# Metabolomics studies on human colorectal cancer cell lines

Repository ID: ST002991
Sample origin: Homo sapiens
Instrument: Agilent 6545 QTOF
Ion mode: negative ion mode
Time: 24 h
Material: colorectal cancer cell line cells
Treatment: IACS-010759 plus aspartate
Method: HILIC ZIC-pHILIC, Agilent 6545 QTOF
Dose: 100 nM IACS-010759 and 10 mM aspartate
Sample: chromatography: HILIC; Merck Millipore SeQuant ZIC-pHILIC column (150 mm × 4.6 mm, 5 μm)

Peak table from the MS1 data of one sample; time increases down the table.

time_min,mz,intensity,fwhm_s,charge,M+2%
14.76,399.118,2.5e3,18,-,-
14.77,405.104,5.2e3,20,-,-
14.77,355.054,3.8e3,5,-,-
14.77,427.085,2.8e3,21,-,-
14.77,265.044,2.7e3,19,-,-
14.78,239.160,2.9e3,6,-,-
14.78,391.089,2.2e3,5,-,-
14.79,174.957,5.3e3,30,-,-
14.79,399.095,4.7e3,16,1,-
14.79,182.072,3.5e3,21,-,-
14.79,317.003,2.9e3,6,-,-
14.79,421.077,2.8e3,24,-,-
14.81,394.997,3.7e3,26,-,-
14.81,305.065,3.0e3,36,-,-
14.81,240.009,2.1e3,7,-,-
14.82,166.014,6.0e3,22,-,-
14.82,305.044,5.2e3,32,-,-
14.82,140.072,4.0e3,23,-,-
14.82,218.046,2.5e3,20,-,-
14.82,247.454,2.1e3,5,-,-
14.83,242.041,4.4e3,30,-,-
14.83,148.040,3.2e3,26,-,-
14.83,151.061,2.9e3,22,-,-
14.83,168.042,2.3e3,20,-,-
14.83,140.086,2.3e3,20,-,-
14.83,432.008,2.2e3,26,-,-
14.84,384.125,6.4e3,18,-,-
14.84,356.033,4.8e3,20,-,-
14.84,341.171,3.8e3,18,-,-
14.84,194.990,2.2e3,11,-,-
14.85,171.004,6.8e3,12,-,-
14.85,138.020,2.4e3,7,-,-
14.86,222.098,4.3e3,20,-,-
14.86,348.088,2.4e3,20,-,-
14.87,101.025,1.0e4,20,-,-
14.87,572.079,4.8e3,20,1,-
14.87,152.996,3.0e3,18,-,-
14.87,384.148,2.5e3,10,-,-
14.88,163.040,5.5e3,24,-,-
14.88,432.013,2.3e3,7,-,-
14.90,163.056,3.0e3,24,-,-
14.90,326.057,2.6e3,20,-,-
14.91,355.055,4.2e3,12,-,-
14.91,166.028,3.6e3,17,-,-
14.91,182.032,3.4e3,12,-,-
14.91,73.030,2.4e3,19,-,-
14.91,222.116,2.4e3,16,-,-
14.92,101.037,5.6e3,18,-,-
14.92,115.017,3.4e3,32,-,-
14.92,60.994,3.3e3,39,-,-
14.93,174.959,5.6e3,9,-,-
14.93,168.024,4.4e3,21,-,-
14.93,239.157,2.7e3,9,-,-
14.93,138.018,2.1e3,3,-,-
14.94,93.035,2.6e3,18,-,-
14.94,283.077,2.3e3,21,-,-
14.94,356.050,2.3e3,7,-,-
14.95,78.959,5.3e3,14,-,-
14.95,247.047,3.7e3,12,-,-
14.95,192.030,3.1e3,24,-,-
14.95,191.055,2.3e3,24,-,-
14.96,189.033,3.8e3,27,-,-
14.97,120.053,5.7e3,31,-,-
15.00,115.004,6.5e3,31,-,-
15.00,156.946,3.0e3,23,-,-
15.00,111.001,2.9e3,89,-,-
15.00,232.093,2.2e3,34,-,-
15.01,166.026,2.4e3,3,-,-
15.02,211.019,3.2e3,20,-,-
15.03,235.972,3.3e3,58,-,-
15.03,344.999,2.9e3,42,-,-
15.04,211.001,6.0e3,22,-,-
15.05,352.097,7.2e3,13,-,-
15.05,145.062,2.2e3,22,-,-
15.08,235.953,6.0e3,53,-,-
15.09,416.111,3.0e3,11,-,-
15.09,330.999,2.2e3,7,-,-
15.10,238.999,2.2e3,18,-,-
15.12,155.962,3.4e3,28,-,-
15.13,132.923,4.1e3,69,-,-
15.13,252.064,2.9e3,20,-,-
15.14,163.024,3.5e3,24,-,-
15.14,189.036,2.8e3,11,-,-
15.14,172.018,2.2e3,32,-,-
15.14,154.058,2.1e3,35,-,-
15.16,120.053,4.6e3,17,-,-
15.17,194.906,3.2e3,81,-,-
15.17,202.082,2.5e3,20,-,-
15.17,336.918,2.1e3,18,-,-
15.18,164.054,4.0e3,20,-,-
15.18,280.903,2.0e3,57,-,-
15.19,112.015,3.0e3,30,-,-
15.20,156.947,4.2e3,19,-,-
15.20,338.003,2.7e3,18,-,-
15.21,144.061,2.0e3,34,-,-
15.22,214.072,6.4e3,41,-,-
15.22,526.039,3.4e3,27,1,-
15.22,137.936,2.3e3,31,-,-
15.23,173.974,7.2e3,36,-,-
15.23,292.911,4.6e3,26,-,-
15.23,347.102,2.6e3,26,-,-
15.23,297.152,2.4e3,29,-,-
15.23,331.000,2.3e3,26,-,-
15.25,313.951,6.3e3,26,-,-
15.25,353.080,6.1e3,29,-,-
15.25,325.204,2.7e3,50,-,-
15.26,174.957,8.8e3,33,-,-
15.26,164.038,7.5e3,20,-,-
15.26,214.090,3.1e3,36,-,-
15.27,136.951,7.9e3,34,-,-
15.27,161.057,3.0e3,8,-,-
15.27,228.931,2.8e3,26,-,-
15.27,694.952,2.3e3,5,-,-
15.28,292.891,8.6e3,24,-,-
15.28,139.014,2.1e3,15,-,-
15.28,406.901,2.1e3,34,-,-
15.29,188.939,5.2e3,28,-,-
15.29,294.901,2.7e3,27,-,-
15.29,380.861,2.2e3,30,-,-
15.29,358.879,2.1e3,30,-,-
15.29,139.999,2.1e3,16,-,-
15.30,325.183,5.6e3,33,-,-
15.30,311.168,5.5e3,29,-,-
15.30,311.188,3.5e3,24,-,-
15.30,314.929,2.4e3,30,-,-
15.31,394.997,3.9e3,20,-,-
15.31,418.098,3.4e3,9,-,-
15.31,239.158,3.1e3,23,-,-
15.31,339.199,2.8e3,30,-,-
15.31,526.067,2.4e3,30,-,-
15.31,269.014,2.0e3,14,-,-
15.32,155.947,6.1e3,32,-,-
15.34,242.051,3.4e3,16,-,-
15.34,353.100,3.3e3,20,-,-
15.34,280.103,2.5e3,14,-,-
15.34,354.074,2.1e3,9,-,-
15.35,235.009,3.1e3,3,-,-
15.35,326.051,2.4e3,18,-,-
15.35,379.931,2.3e3,45,-,-
15.35,293.891,2.2e3,29,-,-
15.36,391.907,2.4e3,20,-,-
15.36,603.989,2.1e3,4,-,-
15.37,122.982,3.1e3,35,-,-
15.37,189.038,2.5e3,7,-,-
15.37,360.009,2.1e3,14,-,-
15.38,204.913,3.2e3,27,-,-
15.40,71.015,5.3e3,16,-,-
15.41,71.025,2.1e3,21,-,-
15.41,244.906,2.1e3,20,-,-
15.43,435.106,5.2e3,12,-,-
15.43,191.067,4.2e3,30,-,-
15.43,191.084,2.4e3,31,-,-
15.44,234.926,4.6e3,4,-,-
15.45,143.035,2.3e3,26,-,-
15.46,87.009,3.2e3,29,-,-
15.46,494.991,2.3e3,7,-,-
15.46,310.922,2.2e3,15,-,-
15.47,444.995,3.4e3,6,-,-
15.47,290.109,3.3e3,24,-,-
15.48,290.087,6.3e3,23,-,-
15.48,344.998,2.4e3,28,-,-
15.50,664.142,2.6e3,7,-,-
15.52,179.072,5.6e3,21,-,-
15.52,233.942,3.5e3,48,-,-
15.53,172.847,7.1e3,35,-,-
15.53,89.037,4.2e3,26,-,-
15.53,154.053,2.4e3,59,-,-
15.54,234.924,5.6e3,24,-,-
15.54,196.903,2.8e3,59,-,-
15.54,113.024,2.4e3,31,-,-
15.55,361.028,3.5e3,28,-,-
15.55,174.844,3.4e3,23,-,-
15.55,235.025,2.1e3,6,-,-
15.56,209.934,1.1e4,41,-,-
15.56,288.927,9.5e3,45,-,-
15.56,89.025,8.3e3,28,-,-
15.56,664.115,5.2e3,20,1,-
15.56,364.888,4.1e3,49,-,-
15.56,212.930,4.0e3,32,-,-
15.56,290.907,2.2e3,45,-,-
15.57,174.828,6.3e3,35,-,-
15.57,211.931,5.5e3,38,-,-
15.57,326.060,3.7e3,16,1,-
15.57,235.007,3.6e3,28,-,-
15.57,366.885,2.3e3,47,-,-
15.58,170.848,7.6e3,27,-,-
15.58,287.911,6.8e3,47,-,-
15.58,168.852,5.9e3,26,-,-
15.58,268.901,3.6e3,45,-,-
15.58,418.098,3.5e3,9,-,-
15.58,289.908,3.1e3,45,-,-
15.58,231.004,2.9e3,96,-,-
15.59,87.020,2.4e3,33,-,-
15.59,810.067,2.3e3,19,-,-
15.59,176.826,2.0e3,24,-,-
15.61,308.118,9.7e3,23,-,-
15.61,382.571,6.8e3,20,-,-
15.61,283.048,3.5e3,26,-,-
15.61,336.918,2.8e3,39,-,-
15.62,283.029,6.0e3,27,-,-
